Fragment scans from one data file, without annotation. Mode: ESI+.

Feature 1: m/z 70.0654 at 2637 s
m/e                   Relative intensity
===========================================
40.0283               11
41.0396               240
44.0501               61
44.0560               40
68.0496               216
70.0649               1000

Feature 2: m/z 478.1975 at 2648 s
m/e                   Relative intensity
===========================================
74.0965               64
84.0815               65
136.9203              63
184.0716              100
191.0634              95
194.0762              83
239.0018              65
245.1835              63
285.1190              76
285.1863              1000
297.1845              69
302.2636              84
303.1179              178
303.1887              141
313.1184              99
377.1721              83
380.3301              61
445.1668              70
450.1999              286
451.2076              62
461.2158              321
478.1969              733

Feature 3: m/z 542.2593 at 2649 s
m/e                   Relative intensity
===========================================
110.0690              65
118.9892              48
131.0318              45
141.0163              47
207.1140              42
243.1349              84
261.1474              113
285.1824              946
285.2430              49
286.1846              73
303.1933              549
304.1969              42
313.1771              42
331.1893              168
335.0524              41
374.1132              81
400.0972              51
426.1996              40
461.2139              1000
462.2177              158
479.2263              584

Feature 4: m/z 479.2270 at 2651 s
m/e                   Relative intensity
===========================================
141.0168              63
243.1359              60
285.1833              1000
286.1852              47
303.1196              171
303.1942              41
461.2162              195
462.2181              41

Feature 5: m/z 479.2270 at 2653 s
m/e                   Relative intensity
===========================================
113.0220              54
141.0178              42
189.0889              40
191.1066              48
215.1056              40
285.1831              1000
286.1881              52
303.1196              265
304.1901              58
461.1397              77
461.2162              287

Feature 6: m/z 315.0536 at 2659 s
m/e                   Relative intensity
===========================================
40.9699               74
70.9802               152
84.9593               247
86.0967               45
185.0945              71
195.0443              62
210.0906              71
223.0417              394
225.0574              1000
227.1167              241
240.0222              83
241.0540              66
241.1311              51
242.0334              44
253.1285              42
255.1107              180
269.0471              554
269.1281              67
270.1089              43
275.0653              43

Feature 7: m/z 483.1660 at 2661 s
m/e                   Relative intensity
===========================================
73.0272               24
138.0250              37
171.0786              29
185.0952              400
186.1000              31
253.0357              29
253.0821              121
254.1092              22
277.1344              26
297.0241              30
334.1385              22
407.1394              24
422.1332              35
423.1408              21
423.2263              23
424.1494              53
439.1733              205
440.1783              33
450.1342              66
465.1511              321
466.1548              33
483.1634              1000

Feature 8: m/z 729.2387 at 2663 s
m/e                   Relative intensity
===========================================
499.1402              1000
500.1431              132

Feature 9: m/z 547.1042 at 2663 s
m/e                   Relative intensity
===========================================
245.0743              71
273.0161              53
307.0516              1000
307.1100              62
308.0515              65
325.0110              232
483.1690              54
503.1117              584
504.1089              47
547.0991              215

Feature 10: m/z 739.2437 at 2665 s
m/e                   Relative intensity
===========================================
235.0619              171
279.0505              101
465.1552              252
466.1584              57
509.1462              1000
510.1495              81

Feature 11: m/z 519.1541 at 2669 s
m/e                   Relative intensity
===========================================
235.0625              1000
236.0654              43
279.0525              373
431.1712              193
475.1617              102
519.1543              68

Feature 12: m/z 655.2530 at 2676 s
m/e                   Relative intensity
===========================================
142.9374              375
263.0859              40
382.9865              96
415.1500              1000
416.1490              135

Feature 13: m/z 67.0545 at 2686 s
m/e                   Relative intensity
===========================================
40.0175               234
41.0387               1000
65.0401               273
67.0554               317

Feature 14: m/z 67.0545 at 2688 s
m/e                   Relative intensity
===========================================
40.0187               524
41.0394               1000
65.0388               680

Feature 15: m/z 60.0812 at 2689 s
m/e                   Relative intensity
===========================================
43.0182               75
44.0501               1000
45.0574               160

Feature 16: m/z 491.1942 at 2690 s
m/e                   Relative intensity
===========================================
86.0970               191
87.0993               214
110.0720              193
112.0741              549
136.9212              898
140.0645              173
142.9370              464
155.0780              237
177.9459              1000
202.0949              378
220.0731              165
229.0832              203
230.0871              223
314.1704              310
315.1766              266
316.2451              157
351.0160              259
383.8694              242
406.1159              283
409.1321              742
459.2724              247
491.1981              192

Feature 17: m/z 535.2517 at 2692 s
m/e                   Relative intensity
===========================================
45.0341               213
67.0170               83
89.0595               89
117.0777              66
165.0751              112
177.1097              62
199.0199              94
210.1166              110
281.0473              62
288.2003              59
359.1448              61
359.2168              944
360.2244              60
411.1479              68
423.7511              65
448.0944              64
449.0850              84
453.1587              103
472.4146              88
473.1106              70
517.2307              68
535.2516              1000

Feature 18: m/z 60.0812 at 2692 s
m/e                   Relative intensity
===========================================
42.0345               158
43.0183               43
44.0502               1000
45.0574               105
60.0817               147

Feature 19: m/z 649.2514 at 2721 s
m/e                   Relative intensity
===========================================
271.1049              87
289.1164              73
291.1345              319
292.1385              68
294.0245              76
325.1163              104
327.1257              88
381.1373              152
425.1290              238
426.1460              125
444.1703              94
446.2197              94
496.1613              120
497.1518              405
510.2240              73
514.1799              428
560.3377              72
600.8230              109
614.2318              86
631.2394              1000
632.2308              306
649.2534              72

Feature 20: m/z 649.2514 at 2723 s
m/e                   Relative intensity
===========================================
257.9013              115
291.1288              288
295.1051              105
299.1387              133
308.2298              107
325.1141              198
409.1358              112
427.1508              136
428.1413              131
444.1737              146
445.2447              106
473.0268              137
496.1725              122
497.1548              293
514.1858              197
586.0109              123
613.2252              275
617.2589              120
620.4393              131
631.2357              1000
632.2380              391
649.2469              143

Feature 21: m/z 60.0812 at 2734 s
m/e                   Relative intensity
===========================================
42.0344               242
43.0180               789
44.0504               1000
45.0581               169
60.0819               230

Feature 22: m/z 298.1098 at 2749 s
m/e                   Relative intensity
===========================================
84.0506               91
127.9764              95
141.9946              90
153.9921              136
156.0103              151
164.0157              121
166.0290              105
168.0101              245
182.0274              94
192.0451              176
196.0387              88
198.0565              89
198.1156              96
224.0723              244
225.1031              93
239.1141              133
250.0842              95
271.1432              280
280.0974              377
280.1291              110
284.1160              95
298.1095              1000

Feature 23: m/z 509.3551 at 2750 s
m/e                   Relative intensity
===========================================
60.0459               91
117.9587              56
156.9847              50
162.0888              49
175.1087              41
241.9640              60
253.1389              52
266.1724              1000
267.1727              134
287.0112              50
307.1413              62
314.2558              54
417.7963              60
468.1188              60

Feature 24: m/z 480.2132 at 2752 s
m/e                   Relative intensity
===========================================
99.0431               53
100.1118              54
113.0242              36
126.0201              128
217.0231              43
235.1171              40
267.1102              52
281.9828              37
286.1241              43
287.1248              36
290.1391              37
291.1302              49
337.2478              42
392.2000              58
412.8095              35
452.2153              836
453.2190              132
480.2094              1000

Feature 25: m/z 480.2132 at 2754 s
m/e                   Relative intensity
===========================================
87.0430               47
126.0235              59
148.0736              51
152.0681              69
172.1100              58
178.0983              54
184.0699              57
185.1265              65
194.0774              41
201.1309              47
208.0638              69
252.0951              40
277.1884              47
305.1722              149
331.9940              72
337.2486              77
382.1514              58
392.1907              70
436.1924              62
452.2153              1000
453.2191              95
480.2108              985

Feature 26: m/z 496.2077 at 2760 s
m/e                   Relative intensity
===========================================
86.0949               43
101.0232              66
139.0995              43
166.0855              89
189.0787              65
194.0800              65
207.0961              47
272.1189              52
285.0150              39
285.1227              141
303.1292              152
315.1305              114
326.0727              54
327.2022              41
361.0706              78
361.1334              50
439.2421              50
464.1606              40
464.1864              41
468.2085              522
469.2087              50
496.2063              1000

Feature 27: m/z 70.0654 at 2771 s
m/e                   Relative intensity
===========================================
42.0339               70
44.0500               111
53.0380               23
53.9397               162
68.0478               86
70.0660               1000

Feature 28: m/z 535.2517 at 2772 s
m/e                   Relative intensity
===========================================
73.0439               55
74.0965               54
86.0954               54
123.0781              53
147.0628              88
180.0981              40
222.1228              41
230.0838              37
288.2017              47
311.1409              49
341.1658              58
341.1981              36
351.1029              36
359.1411              49
359.2154              516
375.1876              48
380.1236              38
415.0332              75
507.0109              41
517.2055              43
517.2311              49
535.2509              1000

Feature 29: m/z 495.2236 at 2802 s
m/e                   Relative intensity
===========================================
79.0523               59
115.0736              59
142.9413              62
149.0931              60
163.0725              72
165.0906              1000
175.0778              69
177.0882              64
203.1012              65
205.0819              86
205.1165              112
265.1032              80
268.1436              66
273.1459              205
274.2218              57
277.1152              88
283.1667              166
301.1771              764
335.1742              64
374.1414              87
441.1920              71
477.2089              214

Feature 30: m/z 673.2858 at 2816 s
m/e                   Relative intensity
===========================================
123.0785              63
189.0849              72
213.0957              59
285.1195              142
287.1323              82
299.1360              371
321.2350              88
323.0925              38
362.7051              66
550.2391              39
568.0472              50
568.2446              347
569.2448              41
584.2673              82
585.2674              177
600.7878              74
621.1257              58
625.3242              39
651.3533              47
651.8557              119
656.2363              40
673.2817              1000

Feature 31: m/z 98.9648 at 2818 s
m/e                   Relative intensity
===========================================
40.9697               78
41.0395               80
43.0184               593
43.0542               151
44.0510               63
53.0393               229
54.9857               121
55.9339               175
55.9801               183
56.0571               46
70.9419               1000
80.9730               810

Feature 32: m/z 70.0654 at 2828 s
m/e                   Relative intensity
===========================================
41.0388               301
42.0351               111
43.0549               88
53.9400               120
55.0427               102
68.0503               212
70.0660               1000

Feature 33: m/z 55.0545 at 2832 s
m/e                   Relative intensity
===========================================
53.0389               1000
53.2414               69

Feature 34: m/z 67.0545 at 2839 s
m/e                   Relative intensity
===========================================
40.0187               373
41.0400               1000
65.0382               629
67.0538               214

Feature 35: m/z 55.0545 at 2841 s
m/e                   Relative intensity
===========================================
41.6861               1000

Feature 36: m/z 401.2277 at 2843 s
m/e                   Relative intensity
===========================================
69.0693               64
81.0687               58
83.0864               124
95.0871               135
100.1100              81
101.0588              47
109.1000              66
119.0493              731
119.0778              48
123.1154              56
129.0568              49
136.1165              54
154.1302              50
179.1767              87
189.1613              83
195.1477              150
207.0903              1000
207.1740              114
208.0918              54
225.1821              54
236.9430              70
401.2325              285

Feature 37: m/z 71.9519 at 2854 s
m/e                   Relative intensity
===========================================
42.0341               280
43.0532               58
44.0494               868
53.0380               52
55.0537               947
55.9337               76
55.9558               214
56.0482               402
56.9633               71
57.0572               931
70.0633               304
71.9506               1000

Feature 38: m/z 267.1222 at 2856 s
m/e                   Relative intensity
===========================================
43.0142               52
45.0298               68
55.0136               105
55.0496               271
57.0292               434
59.0442               66
61.0238               193
69.0288               1000
69.0635               57
71.0444               134
73.0235               107
83.0439               267
85.0226               236
87.0385               141
91.0328               68
93.0646               539
99.0377               183
105.0620              85
109.0589              50
111.0382              140
121.0583              891
129.0488              107

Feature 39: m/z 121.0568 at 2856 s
m/e                   Relative intensity
===========================================
40.0139               42
52.0139               82
65.0336               58
67.0243               252
77.0334               1000
91.0486               508
93.0635               111
94.0343               752
106.0588              53

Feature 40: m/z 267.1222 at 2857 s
m/e                   Relative intensity
===========================================
43.0110               208
43.0471               106
45.0262               73
55.0465               95
57.0258               311
61.0201               201
69.0249               1000
73.0193               44
81.0249               47
83.0397               294
85.0188               353
87.0340               53
91.0450               68
93.0600               728
105.0594              67
111.0329              120
121.0541              843

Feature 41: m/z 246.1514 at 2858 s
m/e                   Relative intensity
===========================================
43.0472               145
44.0423               191
55.0477               544
57.0616               533
58.9863               179
61.0029               169
67.0452               440
69.0611               1000
73.9971               183
76.0122               488
81.0602               955
83.0762               635
86.9798               647
87.0176               809
101.0328              212
104.9911              190
116.0438              295
142.1479              1000
157.0919              142
172.8507              429
200.1336              326
229.1143              202

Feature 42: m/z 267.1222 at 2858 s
m/e                   Relative intensity
===========================================
43.0107               192
45.0263               80
55.0099               97
55.0466               83
57.0258               382
61.0204               196
69.0249               808
71.0399               58
81.0243               84
83.0400               228
85.0186               239
91.0285               53
91.0444               84
93.0601               551
99.0341               75
105.0598              109
111.0337              70
121.0540              1000
129.0436              55

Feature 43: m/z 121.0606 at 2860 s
m/e                   Relative intensity
===========================================
51.0137               52
65.0285               57
67.0184               122
77.0275               1000
91.0422               411
93.0575               214
94.0281               384

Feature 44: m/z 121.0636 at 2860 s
m/e                   Relative intensity
===========================================
51.0131               52
65.0280               83
67.0188               147
77.0272               1000
91.0422               550
93.0578               186
94.0281               403

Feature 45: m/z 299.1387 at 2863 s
m/e                   Relative intensity
===========================================
170.0808              78
197.0902              45
198.0987              71
210.0646              55
211.1088              97
212.1147              271
223.0782              46
225.0865              246
226.0928              139
238.1082              73
239.1036              111
240.1101              251
253.1166              54
254.1040              115
256.1029              69
257.1118              165
271.1292              1000
272.1263              56
282.0941              87
284.1005              301

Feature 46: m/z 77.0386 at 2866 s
m/e                   Relative intensity
===========================================
46.9772               79
48.9993               49
50.0069               116
51.0143               1000
54.9281               59
58.9851               66
67.4404               154

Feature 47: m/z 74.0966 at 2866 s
m/e                   Relative intensity
===========================================
42.0020               118
42.0264               48
44.0415               950
45.0489               156
46.0568               1000

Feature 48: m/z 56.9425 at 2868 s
m/e                   Relative intensity
===========================================
55.9273               1000
56.0426               418
56.9356               225
56.9575               130
57.0273               33

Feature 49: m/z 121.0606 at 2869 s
m/e                   Relative intensity
===========================================
52.0112               100
65.0313               51
67.0216               283
77.0303               497
91.0453               214
93.0611               122
94.0316               1000
103.0438              45

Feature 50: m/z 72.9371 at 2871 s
m/e                   Relative intensity
===========================================
42.0328               56
44.0462               28
55.0521               78
55.9322               669
56.0469               60
57.0551               129
58.0584               34
72.9349               1000

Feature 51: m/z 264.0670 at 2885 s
m/e                   Relative intensity
===========================================
97.9686               115
134.9883              1000
161.0037              85
175.0194              171
177.0350              121

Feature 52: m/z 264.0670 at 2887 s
m/e                   Relative intensity
===========================================
58.0644               41
97.9689               110
121.0993              79
134.9890              1000
161.0025              51
175.0195              217
177.0351              161
201.8655              50
222.9484              51

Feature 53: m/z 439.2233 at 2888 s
m/e                   Relative intensity
===========================================
118.0651              65
204.1002              325
365.1839              1000
366.1860              93
439.2221              296

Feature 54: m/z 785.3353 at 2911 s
m/e                   Relative intensity
===========================================
142.9384              1000
296.2077              41
415.1490              703
416.1547              100
433.1626              347
434.1641              50
513.1101              72
705.3792              80
743.4491              51
777.2924              43

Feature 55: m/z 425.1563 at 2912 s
m/e                   Relative intensity
===========================================
83.0506               35
123.0417              24
161.0434              24
176.1078              32
181.1215              27
213.1595              21
225.1251              28
253.1433              31
261.0925              21
271.0959              27
289.1056              22
305.0989              29
313.0790              25
345.1487              508
346.1465              65
407.2392              22
425.1558              1000

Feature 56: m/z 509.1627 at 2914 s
m/e                   Relative intensity
===========================================
113.9636              215
115.9626              171
147.0750              78
154.9913              127
156.9909              179
177.9487              60
193.9201              114
194.9175              76
195.9196              1000
196.9537              80
234.9449              99
236.9460              394
298.2199              62
315.1171              98
329.1381              273
345.1444              151
346.1466              65
347.1541              81
409.1280              70
427.1097              281
431.1095              66
477.1256              130

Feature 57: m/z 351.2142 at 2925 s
m/e                   Relative intensity
===========================================
43.0546               161
55.0549               198
79.0552               199
81.0702               258
87.0428               106
95.0848               146
100.1113              124
115.0313              99
117.0681              97
121.0672              131
121.0996              104
123.0780              241
131.0882              117
139.0770              115
165.0883              125
203.1075              172
236.1015              122
262.0601              110
297.1810              124
317.2067              109
333.2092              102
351.2113              1000

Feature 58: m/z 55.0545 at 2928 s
m/e                   Relative intensity
===========================================
53.0395               1000
53.0611               92

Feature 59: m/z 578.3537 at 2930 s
m/e                   Relative intensity
===========================================
72.0791               46
85.0270               196
115.9569              125
144.0994              50
185.0129              46
204.8880              70
219.1374              69
325.2357              103
330.8850              62
334.6713              67
355.0654              52
393.1824              50
395.0331              51
402.3219              345
403.3261              117
446.1837              60
462.2567              64
480.2622              120
492.1626              86
499.1320              55
573.2869              69
578.3504              1000

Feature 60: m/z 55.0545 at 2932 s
m/e                   Relative intensity
===========================================
40.0184               1000

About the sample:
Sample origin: Homo sapiens
Mass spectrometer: 6545 Q-TOF LC/MS
Study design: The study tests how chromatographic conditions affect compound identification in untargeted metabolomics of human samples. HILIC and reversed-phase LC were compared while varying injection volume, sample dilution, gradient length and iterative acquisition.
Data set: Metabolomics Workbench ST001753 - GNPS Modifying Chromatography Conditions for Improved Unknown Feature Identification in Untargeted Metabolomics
